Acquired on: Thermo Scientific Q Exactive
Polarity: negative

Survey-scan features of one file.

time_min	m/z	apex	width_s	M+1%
4.03	377.173	2.3e5	3	-
4.03	333.148	2.3e5	4	-
4.03	333.193	2.3e5	3	-
4.03	349.142	2.3e5	3	-
4.03	267.090	2.2e5	4	-
4.03	399.203	2.2e5	4	-
4.03	303.146	2.1e5	5	-
4.03	263.142	2.1e5	3	-
4.03	291.101	2.1e5	4	-
4.03	225.150	2.1e5	4	-
4.03	287.223	2.1e5	3	-
4.03	379.189	2.1e5	4	-
4.03	349.106	2.1e5	4	-
4.03	367.117	2.1e5	4	-
4.03	289.093	2.0e5	13	-
4.03	377.137	2.0e5	4	-
4.03	279.118	1.9e5	3	-
4.03	864.532	1.9e5	6	-
4.03	323.164	1.8e5	3	-
4.03	175.061	1.7e5	7	-
4.03	125.097	1.7e5	5	-
4.03	319.168	1.7e5	3	-
4.03	263.106	1.7e5	4	-
4.04	127.040	1.3e6	39	-
4.04	227.129	1.2e6	5	14
4.04	199.061	4.4e5	7	-
4.04	199.098	4.2e5	12	-
4.04	203.056	2.9e5	10	-
4.04	331.177	2.7e5	4	-
4.04	339.086	2.6e5	5	-
4.04	358.297	2.1e5	4	-
4.04	409.164	2.1e5	4	-
4.04	267.101	1.8e5	3	-
4.05	115.077	7.3e5	39	-
4.05	143.071	7.1e5	33	-
4.05	333.112	5.0e5	6	-
4.05	201.077	4.9e5	8	-
4.05	357.156	3.3e5	5	-
4.05	267.065	3.2e5	7	-
4.05	226.122	2.0e5	4	-
4.05	323.127	1.7e5	4	-
4.05	367.153	1.7e5	3	-
4.05	185.118	1.1e6	6	-
4.05	171.103	9.5e5	17	-
4.05	97.066	6.9e5	7	-
4.05	334.252	5.6e5	6	-
4.05	101.061	5.2e5	36	-
4.05	203.093	3.7e5	7	-
4.05	136.077	3.5e5	5	-
4.05	269.080	3.4e5	7	-
4.05	842.587	3.4e5	5	-
4.05	251.069	3.3e5	6	-
4.05	155.072	2.6e5	7	-
4.05	870.614	2.1e5	4	-
4.05	336.249	2.0e5	5	-
4.05	355.110	1.8e5	3	-
4.05	85.030	1.7e5	15	-
4.06	281.080	2.3e5	6	-
4.06	327.255	1.9e5	5	-
4.08	844.608	2.0e5	7	-
4.08	816.576	9.2e5	7	53
4.08	793.536	6.6e5	9	75
4.08	159.066	4.4e5	5	-
4.08	145.014	4.4e5	15	-
4.08	83.050	2.3e5	21	-
4.08	315.097	2.0e5	5	-
4.08	353.988	1.9e5	4	-
4.09	313.100	5.9e5	4	-
4.09	145.051	3.3e5	17	-
4.09	115.004	1.7e5	7	-
4.09	143.035	2.3e5	13	-
4.09	117.056	2.0e5	16	-
4.11	71.014	1.1e6	19	-
4.11	135.895	1.9e5	11	-
4.11	106.041	6.2e5	2	-
4.11	83.025	2.2e5	1	-
4.12	159.066	3.0e5	8	-
4.13	792.533	1.4e6	9	-
4.13	426.186	2.9e5	14	-
4.15	181.062	2.1e5	12	-
4.16	141.017	1.2e6	42	6
4.16	94.981	1.8e5	27	-
4.17	820.566	2.8e5	12	-
4.17	406.423	2.6e5	3	-
4.18	480.118	4.6e5	29	-
4.18	179.038	2.6e5	48	-
4.18	887.294	2.1e5	11	45
4.18	851.319	2.0e5	14	49
4.19	406.428	4.2e5	4	26
4.19	405.914	2.6e5	4	35
4.19	478.121	7.2e5	29	-
4.19	849.319	5.1e5	26	-
4.19	378.132	3.3e5	25	35
4.20	974.275	1.7e5	26	56
4.21	442.144	1.4e6	27	29
4.21	405.907	4.4e5	21	27
4.21	850.322	2.6e5	26	-
4.21	218.104	2.6e5	32	-
4.22	119.017	2.3e5	45	-
4.22	976.273	2.3e5	26	-
4.23	406.435	3.5e5	3	27
4.23	885.550	3.3e5	18	49
4.23	885.296	2.0e5	26	-
4.24	106.041	4.5e5	2	-
4.25	116.973	3.3e5	74	-
4.25	406.423	3.1e5	4	26
4.30	405.901	2.4e5	3	-
4.31	106.041	3.1e5	2	-
4.34	106.041	3.7e5	2	-
4.42	479.125	2.2e5	29	-
4.42	98.949	2.1e5	1	-
4.46	531.124	9.1e5	32	-
4.46	535.118	2.9e5	31	-
4.46	106.041	2.6e5	1	-
4.48	533.121	9.1e5	32	-
4.48	586.125	3.6e5	31	-
4.48	584.128	2.5e5	33	-
4.48	588.122	1.7e5	30	-
4.49	532.128	2.6e5	32	-
4.50	534.124	2.8e5	31	-
4.52	405.914	2.2e5	10	-
4.91	330.919	2.9e5	107	-
4.97	106.041	4.0e5	2	-
5.43	127.017	1.7e5	3	-
5.47	198.954	3.8e5	135	-
5.67	514.285	4.6e5	33	-
5.71	885.550	3.8e5	40	-
5.79	127.077	2.1e5	44	-
5.84	886.554	2.1e5	44	-
5.84	429.651	1.9e5	29	-
5.98	127.017	2.2e5	23	-
6.08	106.041	3.2e5	2	-
6.12	785.670	2.4e5	63	-
6.13	623.997	2.2e5	75	-
6.17	70.965	1.7e5	20	-
6.19	326.488	2.3e5	110	-
6.21	127.017	2.3e5	17	-
6.27	542.494	2.3e5	79	-
6.31	696.665	3.6e5	44	-
6.32	642.330	2.2e5	20	-
6.36	803.337	2.3e5	6	-
6.36	678.997	1.7e5	5	-
6.37	767.336	1.8e5	14	-
6.38	127.017	2.2e5	6	-
6.39	694.668	4.6e5	86	-
6.39	838.505	2.2e5	5	-
6.39	447.319	2.1e5	20	-
6.39	764.673	1.8e5	7	-
6.40	605.663	2.2e5	12	-
6.46	695.999	4.6e5	75	-
6.46	801.340	2.5e5	18	-
6.46	946.010	1.9e5	3	-
6.47	802.671	2.5e5	36	-
6.48	694.002	4.7e5	58	-
6.48	569.995	1.8e5	35	-
6.48	622.000	1.7e5	3	-
6.48	931.760	1.8e5	7	86
6.48	787.001	1.7e5	39	-
6.49	554.657	1.8e5	42	-
6.50	426.323	3.3e5	79	-
6.50	517.990	6.1e5	110	-
6.50	837.507	2.1e5	32	-
6.50	587.330	2.0e5	9	-
6.51	766.005	2.3e5	27	-
6.52	835.344	2.4e5	19	-
6.54	692.671	2.2e5	21	-
6.54	732.000	1.9e5	24	-
6.54	500.988	3.5e5	76	-
6.54	641.664	2.6e5	20	-
6.55	677.000	1.7e5	27	-
6.56	445.988	4.2e5	71	-
6.56	785.004	3.5e5	76	-
6.56	783.007	3.0e5	81	-
6.56	765.339	1.9e5	24	-
6.57	106.041	1.8e5	1	-
6.58	839.005	2.4e5	32	-
6.59	445.322	5.5e5	62	-
6.59	489.491	6.6e5	107	-
6.59	443.991	2.8e5	64	-
6.59	410.652	2.2e5	20	-
6.60	426.988	4.5e5	94	-
6.61	837.341	4.2e5	84	-
6.61	276.480	3.6e5	77	-
6.61	446.653	3.8e5	44	-
6.61	553.325	3.4e5	59	-
6.61	840.004	3.2e5	85	-
6.61	462.324	2.4e5	44	-
6.61	944.013	2.0e5	26	-
6.62	836.676	3.8e5	25	-
6.62	784.338	2.9e5	25	-
6.62	804.003	2.3e5	4	-
6.63	514.994	2.7e5	97	106
6.63	570.993	2.0e5	74	-
6.63	516.658	4.0e5	62	-
6.63	606.330	2.5e5	18	-
6.63	496.328	2.2e5	32	-
6.63	640.333	2.1e5	35	-
6.63	459.994	2.0e5	33	-
6.64	945.011	1.8e5	16	65
6.64	498.991	7.7e5	81	15
